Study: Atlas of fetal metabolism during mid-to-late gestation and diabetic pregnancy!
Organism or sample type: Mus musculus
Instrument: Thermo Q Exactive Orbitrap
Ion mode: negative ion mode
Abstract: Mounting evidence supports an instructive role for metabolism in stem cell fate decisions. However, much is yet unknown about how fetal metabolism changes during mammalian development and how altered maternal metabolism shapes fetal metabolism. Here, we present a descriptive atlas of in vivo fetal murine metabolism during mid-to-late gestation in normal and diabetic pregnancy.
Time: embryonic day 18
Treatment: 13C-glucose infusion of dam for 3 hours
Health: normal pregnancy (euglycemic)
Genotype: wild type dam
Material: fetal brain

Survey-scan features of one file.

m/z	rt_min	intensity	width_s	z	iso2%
195.0574	7.05	5.2e4	12	-	-
88.0026	7.05	4.6e4	113	-	-
177.0393	7.05	4.5e4	22	-	-
118.0533	7.05	3.4e4	19	-	-
220.0390	7.05	3.0e4	32	-	-
264.1082	7.05	2.7e4	15	-	-
231.0979	7.10	1.5e5	24	-	-
292.0662	7.10	1.4e5	15	-	-
383.0986	7.10	1.4e5	15	-	-
433.1120	7.10	1.3e5	18	-	-
195.0804	7.10	1.1e5	21	-	-
198.0601	7.10	8.2e4	24	-	-
124.9995	7.10	6.8e4	12	-	-
428.1083	7.10	4.7e4	12	-	-
242.0509	7.10	3.9e4	12	-	-
300.0847	7.10	3.5e4	12	-	-
427.1249	7.16	1.6e5	18	-	-
299.1005	7.16	1.4e5	21	-	-
182.9907	7.16	1.1e5	15	-	-
152.9944	7.16	1.0e5	21	-	-
643.2483	7.16	7.9e4	15	-	-
297.9716	7.16	6.9e4	15	-	-
185.0751	7.16	5.3e4	21	-	-
71.0124	7.20	1.5e5	100	-	-
152.0428	7.20	1.3e5	28	-	-
637.1952	7.20	1.2e5	15	-	-
631.1401	7.20	1.0e5	15	-	-
367.1038	7.20	9.4e4	15	-	-
314.0181	7.20	9.1e4	27	-	-
341.1490	7.20	7.0e4	24	-	-
236.0040	7.20	5.9e4	43	-	-
249.0628	7.25	1.7e5	27	-	-
88.0412	7.25	1.4e5	12	-	-
254.0332	7.25	6.6e4	40	-	-
279.0761	7.25	5.6e4	12	-	-
880.1481	7.30	2.1e5	22	-	-
277.0579	7.30	2.1e5	21	-	-
886.2028	7.30	1.9e5	18	-	-
392.2001	7.30	1.2e5	15	-	-
128.0062	7.30	1.1e5	25	-	-
124.1212	7.30	1.1e5	25	-	-
168.0418	7.30	1.0e5	21	-	-
638.1711	7.30	1.0e5	15	-	-
369.0930	7.30	1.0e5	12	-	-
149.9853	7.30	9.4e4	28	-	-
376.0310	7.30	9.0e4	12	-	-
91.2427	7.30	8.6e4	22	-	-
402.1635	7.30	8.5e4	15	-	-
124.0349	7.30	8.1e4	19	-	-
294.0281	7.30	7.6e4	31	-	-
353.0953	7.30	7.4e4	15	-	-
123.9811	7.30	7.2e4	12	-	-
123.9009	7.30	7.2e4	37	-	-
89.0360	7.30	7.2e4	18	-	-
70.0143	7.30	5.6e4	12	-	-
180.0584	7.30	4.6e4	31	-	-
106.9793	7.35	1.5e5	15	-	-
88.0297	7.35	1.5e5	21	-	-
167.9960	7.35	1.4e5	27	-	-
319.0774	7.35	1.4e5	22	-	-
362.0769	7.35	1.4e5	12	-	-
334.0442	7.35	1.3e5	24	-	-
874.0933	7.35	1.2e5	25	-	-
125.9862	7.35	9.8e4	31	-	-
81.9514	7.35	9.1e4	22	-	-
253.0129	7.35	8.7e4	18	-	-
143.0336	7.35	7.2e4	49	-	-
88.0329	7.35	5.7e4	27	-	-
88.0428	7.35	4.7e4	15	-	-
130.0999	7.41	1.9e5	19	-	-
174.9908	7.41	1.7e5	16	-	-
129.0560	7.41	1.4e5	22	-	-
337.0883	7.41	1.4e5	25	-	-
248.9763	7.41	1.3e5	24	-	-
276.1306	7.41	1.2e5	16	-	-
307.1140	7.41	8.2e4	21	-	-
751.0748	7.41	7.8e4	28	-	-
128.0009	7.41	7.8e4	21	-	-
228.0803	7.41	7.1e4	18	-	-
93.9712	7.41	6.7e4	24	-	-
145.0490	7.41	6.6e4	34	-	-
423.0943	7.41	5.6e4	12	-	-
357.0263	7.41	4.5e4	31	-	-
432.1276	7.41	4.3e4	24	-	-
347.0244	7.41	3.7e4	25	-	-
299.9819	7.41	3.3e4	22	-	-
175.0115	7.45	2.1e5	31	-	-
550.0670	7.45	2.0e5	22	-	-
793.1694	7.45	1.5e5	19	-	-
556.1215	7.45	1.5e5	12	-	-
912.1290	7.45	1.1e5	16	-	-
145.0846	7.45	1.1e5	12	-	-
150.0774	7.45	9.9e4	25	-	-
83.0124	7.45	9.5e4	34	-	-
130.0133	7.45	8.9e4	34	-	-
596.0842	7.45	7.5e4	19	-	-
304.0779	7.45	6.5e4	19	-	-
325.1247	7.45	4.6e4	25	-	-
173.9553	7.45	4.5e4	33	-	-
145.0660	7.51	1.9e5	16	-	-
145.0411	7.51	1.8e5	16	-	-
201.0199	7.51	1.1e5	22	-	-
125.0341	7.51	1.0e5	22	-	-
522.0863	7.51	1.0e5	13	-	-
382.0620	7.51	9.0e4	31	-	-
278.0333	7.51	7.5e4	37	-	-
116.0338	7.51	5.5e4	49	-	-
163.0598	7.51	4.7e4	22	-	-
85.9990	7.51	4.4e4	25	-	-
113.0342	7.56	1.6e5	28	-	-
121.0394	7.56	1.5e5	25	-	-
167.0424	7.56	1.2e5	25	-	-
73.5679	7.56	1.2e5	16	-	-
808.1691	7.56	8.5e4	16	-	-
838.1312	7.56	7.0e4	19	-	-
73.5672	7.56	5.7e4	22	-	-
147.0218	7.56	5.1e4	33	-	-
145.0803	7.61	2.1e5	16	-	-
145.0425	7.61	1.9e5	16	-	-
71.0124	7.61	1.7e5	34	-	-
365.1346	7.61	1.4e5	22	-	-
766.1066	7.61	1.4e5	19	-	-
254.6971	7.61	1.2e5	12	-	-
292.0582	7.61	1.1e5	28	-	-
278.9977	7.61	1.0e5	37	-	-
182.8983	7.61	9.4e4	61	-	-
302.0992	7.61	7.4e4	58	-	-
341.0505	7.61	6.6e4	22	-	-
305.0439	7.61	6.1e4	24	-	-
175.2175	7.61	4.5e4	22	-	-
322.0207	7.67	7.0e4	25	-	-
351.1300	7.67	5.5e4	16	-	-
556.1040	7.71	1.8e5	13	-	-
264.1083	7.71	1.4e5	18	-	-
444.1710	7.71	1.3e5	18	-	-
218.0661	7.71	1.2e5	21	-	-
378.0716	7.71	1.2e5	24	-	-
471.1037	7.71	8.8e4	16	-	-
219.0693	7.71	5.6e4	21	-	-
350.9879	7.71	5.4e4	16	-	-
411.0739	7.71	5.0e4	12	-	-
115.0386	7.71	3.9e4	93	-	-
150.0573	7.77	1.6e5	9	-	-
401.0561	7.77	1.5e5	34	-	-
183.0283	7.77	1.1e5	105	-	-
253.0014	7.77	1.0e5	37	-	-
238.0196	7.77	6.8e4	34	-	-
129.5394	7.77	5.9e4	12	-	-
116.0704	7.77	4.4e4	121	-	-
353.0718	7.82	2.0e5	18	1	-
613.1587	7.82	2.0e5	12	-	-
272.0884	7.82	1.6e5	21	-	-
225.0985	7.82	1.5e5	21	-	-
263.0086	7.82	1.5e5	18	-	-
393.0474	7.82	1.5e5	21	-	-
328.0578	7.82	1.4e5	18	-	-
481.0994	7.82	1.3e5	12	-	-
328.1273	7.82	8.4e4	15	-	-
130.9995	7.82	7.8e4	15	-	-
135.5394	7.82	6.7e4	27	-	-
153.5313	7.82	6.2e4	18	-	-
380.0824	7.82	6.0e4	12	-	-
413.1553	7.82	5.4e4	24	-	-
145.0493	7.82	4.9e4	31	-	-
130.0860	7.82	4.2e4	197	-	-
102.0432	7.82	3.8e4	21	-	-
184.9336	7.82	3.8e4	62	-	-
324.0932	7.82	3.4e4	15	-	-
306.1354	7.87	2.1e5	21	-	-
306.0905	7.87	2.1e5	15	-	-
307.1141	7.87	1.7e5	21	-	-
614.1571	7.87	1.4e5	15	-	-
166.0166	7.87	1.2e5	24	-	-
165.0575	7.87	1.2e5	18	-	-
271.0599	7.87	9.5e4	15	-	-
204.0504	7.87	9.1e4	15	-	-
99.0437	7.87	8.9e4	24	-	-
287.0169	7.87	7.6e4	12	-	-
76.5190	7.87	7.2e4	21	-	-
306.0521	7.87	7.0e4	31	-	-
265.0195	7.87	5.7e4	21	-	-
306.0039	7.87	5.6e4	12	-	-
144.0652	7.87	4.9e4	12	-	-
291.0766	7.87	4.7e4	21	-	-
295.0930	7.87	4.5e4	12	-	-
429.1035	7.91	1.4e5	12	-	-
96.9932	7.91	1.2e5	18	-	-
289.0700	7.91	1.1e5	24	-	-
105.0647	7.91	1.1e5	24	-	-
320.0613	7.91	1.0e5	15	-	-
704.1971	7.91	9.8e4	15	-	-
151.0608	7.91	9.0e4	12	-	-
418.0681	7.91	7.4e4	15	-	-
358.0903	7.91	7.0e4	15	-	-
162.9568	7.91	6.0e4	93	-	-
236.0299	7.91	5.7e4	12	-	-
215.0450	7.91	5.2e4	15	-	-
143.0448	7.91	4.4e4	15	-	-
303.0317	7.91	3.6e4	15	-	-
146.0165	7.91	2.9e4	18	-	-
